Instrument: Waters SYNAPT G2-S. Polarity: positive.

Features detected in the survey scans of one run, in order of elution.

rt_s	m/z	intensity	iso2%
617	223.093	7.9e2	-
617	212.128	7.8e2	-
617	271.113	7.2e2	-
617	214.037	6.5e2	-
617	212.041	6.3e2	-
617	212.076	6.3e2	-
617	695.340	6.0e2	-
617	224.077	5.7e2	-
617	313.126	5.6e2	-
617	724.336	5.5e2	-
617	195.025	5.1e2	-
617	274.127	4.8e2	-
618	241.103	1.9e3	-
618	639.292	1.7e3	24
618	180.102	1.6e3	-
618	169.046	1.5e3	-
618	110.060	1.4e3	-
618	256.118	1.0e3	-
618	831.319	9.3e2	-
618	176.106	9.0e2	-
618	237.123	8.9e2	-
618	210.111	7.3e2	-
618	621.136	7.3e2	-
618	194.118	6.1e2	-
618	179.118	5.8e2	-
618	431.110	5.3e2	-
618	253.103	5.1e2	-
618	835.139	4.9e2	-
618	433.002	4.8e2	-
619	643.107	1.9e3	43
619	347.121	1.8e3	-
619	314.979	1.1e3	-
619	545.135	9.4e2	-
619	211.092	7.8e2	-
619	164.107	7.7e2	-
619	193.133	7.6e2	-
619	230.139	5.1e2	-
620	143.030	2.3e3	-
620	246.134	1.0e3	-
620	249.072	9.5e2	-
620	208.097	6.9e2	-
620	238.107	4.6e2	-
621	228.123	9.1e2	-
621	430.112	6.9e2	-
622	331.148	1.5e3	-
622	297.008	5.8e2	-
622	466.957	5.0e2	-
623	262.139	2.7e3	-
623	180.975	1.1e3	-
623	476.134	6.6e2	-
623	740.979	6.5e2	-
623	120.953	5.3e2	-
624	161.980	1.7e3	-
624	403.155	9.1e2	-
624	356.059	6.9e2	-
625	252.135	2.7e3	-
625	233.150	8.6e2	-
625	350.935	4.8e2	-
626	598.283	5.5e2	-
627	144.138	1.3e3	-
627	666.243	1.1e3	-
629	788.177	8.7e2	-
629	301.150	5.8e2	-
631	430.197	1.0e3	-
632	389.131	1.9e3	-
633	171.149	1.9e3	-
633	690.200	1.3e3	-
633	209.128	1.2e3	-
633	361.109	1.0e3	-
633	260.197	9.6e2	-
633	789.174	8.8e2	-
633	337.171	6.0e2	-
634	527.154	9.3e2	-
634	317.151	8.0e2	-
635	787.174	2.4e3	-
635	145.050	1.4e3	-
635	678.212	9.1e2	-
635	499.223	8.2e2	-
635	407.103	6.7e2	-
635	289.091	5.1e2	-
635	667.229	5.0e2	-
635	114.091	5.0e2	-
636	159.113	1.8e3	-
636	527.148	7.8e2	-
636	617.242	5.6e2	-
636	127.039	5.4e2	-
636	203.150	4.9e2	-
638	833.239	1.5e3	-
638	686.191	6.7e2	-
641	334.962	5.3e2	-
642	515.536	5.8e2	-
642	350.938	5.5e2	-
643	357.184	6.0e2	-
644	350.935	5.6e2	-
644	762.218	5.3e2	-
644	227.109	5.1e2	-
644	187.125	5.0e2	-
645	136.062	8.0e2	-
645	251.160	6.0e2	-
645	218.930	5.4e2	-
647	144.102	7.2e2	-
650	145.097	9.4e2	-
651	244.174	1.1e3	-
651	243.074	9.6e2	-
651	435.207	5.7e2	-
652	386.204	5.7e2	-
653	199.144	6.1e2	-
654	128.623	1.4e3	-
654	605.777	8.3e2	-
654	199.180	5.2e2	-
654	355.153	4.7e2	-
655	486.502	1.1e3	-
655	283.128	5.5e2	-
656	303.247	6.5e2	-
656	726.831	6.2e2	-
656	114.128	5.9e2	-
659	250.093	8.4e2	-
659	158.117	8.4e2	-
659	375.223	6.5e2	-
660	459.474	6.1e2	-
661	605.277	1.3e3	-
661	130.122	9.9e2	-
661	229.154	6.4e2	-
663	228.170	6.7e2	-
663	298.097	6.3e2	-
664	179.128	1.7e3	-
665	755.343	6.9e2	-
666	144.618	5.6e2	-
666	745.266	5.5e2	-
668	484.276	7.8e2	-
668	243.143	6.2e2	-
668	267.134	5.4e2	-
668	505.235	5.0e2	-
668	307.161	4.7e2	-
669	242.642	1.1e3	-
669	328.015	7.7e2	-
669	208.170	5.9e2	-
670	185.128	5.7e2	-
671	240.268	1.4e3	-
672	369.249	2.4e3	-
672	300.154	5.7e2	-
672	255.105	5.3e2	-
673	381.147	6.7e2	-
674	362.368	9.5e2	-
674	601.254	4.8e2	-
675	138.055	6.2e2	-
676	471.182	6.0e2	-
677	835.238	6.5e2	-
677	459.198	6.4e2	-
677	825.882	5.5e2	-
677	724.337	5.2e2	-
679	487.158	1.0e3	-
679	161.981	5.3e2	-
680	578.265	7.6e2	-
680	557.220	5.0e2	-
680	536.273	4.6e2	-
681	514.533	1.5e3	-
682	673.226	6.9e2	-
683	299.149	2.6e3	-
683	846.306	1.6e3	-
684	458.471	1.8e3	-
684	760.220	1.5e3	-
684	829.281	1.2e3	-
684	152.128	5.3e2	-
685	573.193	6.2e2	-
686	453.206	5.1e2	-
686	435.197	4.7e2	-
687	126.055	1.6e3	-
687	239.113	5.5e2	-
688	459.474	7.7e2	-
688	240.232	5.5e2	-
689	136.062	1.7e3	-
689	210.112	7.9e2	-
689	569.206	4.8e2	-
690	401.120	1.3e3	-
690	762.906	8.0e2	-
690	659.228	7.1e2	-
690	253.154	6.4e2	-
690	831.305	5.4e2	-
690	124.087	4.8e2	-
690	152.057	4.6e2	-
690	170.081	4.6e2	-
692	298.187	7.5e2	-
692	256.118	6.5e2	-
693	413.211	9.5e2	-
694	707.348	5.2e2	-
695	569.211	7.6e2	-
695	316.155	4.8e2	-
696	317.151	1.9e3	-
697	268.300	8.5e2	-
698	206.654	1.1e3	-
700	468.076	6.5e2	-
702	325.160	1.5e3	-
702	833.240	1.2e3	-
702	659.233	5.4e2	-
704	163.108	5.1e2	-
707	667.226	1.2e3	-
707	253.155	7.2e2	-
708	616.260	4.8e2	-
711	793.877	5.9e2	-
712	156.065	7.8e2	-
714	288.228	1.5e3	-
714	832.239	1.5e3	-
714	227.111	9.0e2	-
717	299.110	1.7e3	-
717	659.229	6.4e2	-
717	184.060	4.6e2	-
718	126.022	6.6e2	-
718	762.219	5.5e2	-
718	835.244	4.6e2	-
719	315.084	1.6e3	-
719	236.149	1.0e3	-
720	745.268	6.4e2	-
721	793.373	1.2e3	-
721	206.154	6.8e2	-
723	283.128	1.2e3	-
723	240.232	4.9e2	-
723	118.086	4.8e2	-
724	284.331	1.3e3	-
724	834.238	1.0e3	-
724	801.370	4.7e2	-
725	255.134	7.0e2	-
725	279.063	4.7e2	-
726	206.045	5.7e2	-
728	217.046	9.6e2	-
728	313.139	9.0e2	-
728	252.109	6.0e2	-
728	724.337	5.5e2	-
729	495.101	1.4e3	-
729	235.056	6.7e2	-
730	261.052	8.8e2	-
730	811.272	5.0e2	-
731	155.045	6.3e2	-
731	801.875	5.4e2	-
734	433.978	6.5e2	-
734	255.133	5.2e2	-
736	385.146	8.4e2	-
737	654.797	4.8e2	-
738	810.372	4.6e2	-
740	182.135	7.0e2	-
740	724.337	5.7e2	-
741	487.212	1.9e3	-
744	115.268	8.8e2	-
744	115.796	8.1e2	-
744	115.401	7.4e2	-
744	182.156	7.4e2	-
744	115.410	7.3e2	-
744	115.731	5.5e2	-
745	115.332	1.1e3	-
745	115.324	9.5e2	-
745	115.380	8.8e2	-
745	115.251	7.2e2	-
745	182.279	6.9e2	-
745	182.193	6.6e2	-
745	182.084	5.8e2	-
745	115.506	4.7e2	-
746	115.389	9.9e2	-
746	115.317	8.8e2	-
746	115.482	5.1e2	-
747	115.893	1.3e3	-
747	115.832	1.2e3	-
747	182.205	1.1e3	-
747	115.385	1.1e3	-
747	115.799	9.7e2	-
747	115.926	8.2e2	-
747	182.259	7.9e2	-
747	182.715	7.6e2	-
747	115.984	7.0e2	-
747	115.620	6.9e2	-
748	115.868	1.7e3	-
748	115.335	1.5e3	-
748	182.666	1.2e3	-
748	115.395	1.1e3	-
748	182.139	1.0e3	-
748	182.126	9.8e2	-
748	182.304	9.2e2	-
748	115.899	8.4e2	-
748	182.037	7.9e2	-
748	115.810	7.8e2	-
748	115.416	7.6e2	-
748	115.364	7.4e2	-
748	182.896	7.1e2	-
748	182.228	6.4e2	-
748	115.478	6.2e2	-
748	115.951	6.0e2	-
748	183.021	5.6e2	-
748	182.646	5.1e2	-
748	115.551	4.8e2	-
748	115.464	4.7e2	-
749	182.214	1.5e3	-
749	115.357	1.4e3	-
749	182.625	1.3e3	-
749	115.374	1.3e3	-
749	182.118	1.3e3	-
749	115.846	1.1e3	-
749	115.805	1.1e3	-
749	115.761	1.0e3	-
749	182.834	1.0e3	-
749	182.102	1.0e3	-
749	182.811	1.0e3	-
749	182.775	1.0e3	-
749	182.723	9.9e2	-
749	182.709	9.9e2	-
749	115.349	9.6e2	-
749	182.173	9.3e2	-
749	182.584	9.2e2	-
749	182.847	7.9e2	-
749	115.442	7.6e2	-
749	182.075	6.2e2	-
749	115.285	6.0e2	-
749	115.519	4.8e2	-
749	182.442	4.6e2	-
749	115.202	4.6e2	-
750	182.879	1.3e3	-
750	115.712	1.2e3	-
750	115.922	1.2e3	-
750	115.703	1.1e3	-
750	115.246	1.1e3	-
750	115.473	9.1e2	-
750	115.342	8.0e2	-
750	182.864	7.8e2	-
750	182.179	7.6e2	-
750	182.245	7.6e2	-
750	115.274	7.5e2	-
750	115.435	7.4e2	-
750	118.355	6.9e2	-
750	181.967	6.0e2	-
750	182.496	5.4e2	-
750	182.014	5.2e2	-
751	115.824	1.1e3	-
751	182.731	1.1e3	-
751	115.873	1.0e3	-
751	115.404	1.0e3	-
751	115.308	9.3e2	-
751	182.149	9.2e2	-
751	182.843	8.9e2	-
751	182.238	8.8e2	-
751	115.604	8.6e2	-
751	182.599	8.5e2	-
751	182.818	8.4e2	-
751	115.489	7.1e2	-
751	612.180	5.4e2	-
752	182.593	1.6e3	-
752	182.134	1.3e3	-
752	115.698	1.3e3	-
752	182.766	8.9e2	-
752	115.888	8.8e2	-
752	115.255	8.6e2	-
752	182.070	8.3e2	-
752	115.427	7.8e2	-
752	115.459	7.3e2	-
752	115.215	6.1e2	-
752	118.366	5.8e2	-
752	182.272	4.8e2	-
753	115.755	1.7e3	-
753	115.854	1.3e3	-
753	182.619	1.1e3	-
753	115.300	1.1e3	-
753	115.864	1.0e3	-
753	115.290	9.9e2	-
753	118.323	9.6e2	-
753	115.593	8.8e2	-
753	115.933	8.8e2	-
753	115.616	8.1e2	-
753	182.286	7.7e2	-
753	115.453	7.5e2	-
753	182.551	7.5e2	-
753	115.916	7.3e2	-
753	116.028	7.1e2	-
753	114.181	6.5e2	-
754	115.775	1.8e3	-
754	182.741	1.4e3	-
754	115.838	1.2e3	-
754	115.677	1.2e3	-
754	115.662	1.1e3	-
754	182.563	1.1e3	-
754	182.806	1.1e3	-
754	182.641	1.0e3	-
754	182.198	9.7e2	-
754	182.706	9.3e2	-
754	182.263	8.7e2	-
754	182.096	8.3e2	-
754	182.871	8.1e2	-
754	180.619	7.9e2	-
754	182.540	7.6e2	-
754	115.281	6.9e2	-
754	182.480	6.8e2	-
754	115.967	5.9e2	-
754	813.699	5.4e2	-
754	115.648	5.3e2	-
755	115.815	1.5e3	-
755	115.319	1.0e3	-
755	115.688	1.0e3	-
755	115.842	9.7e2	-
755	115.610	8.7e2	-
755	182.160	8.5e2	-
755	180.465	8.2e2	-
755	115.412	8.2e2	-
755	182.570	7.7e2	-
755	814.659	7.6e2	-
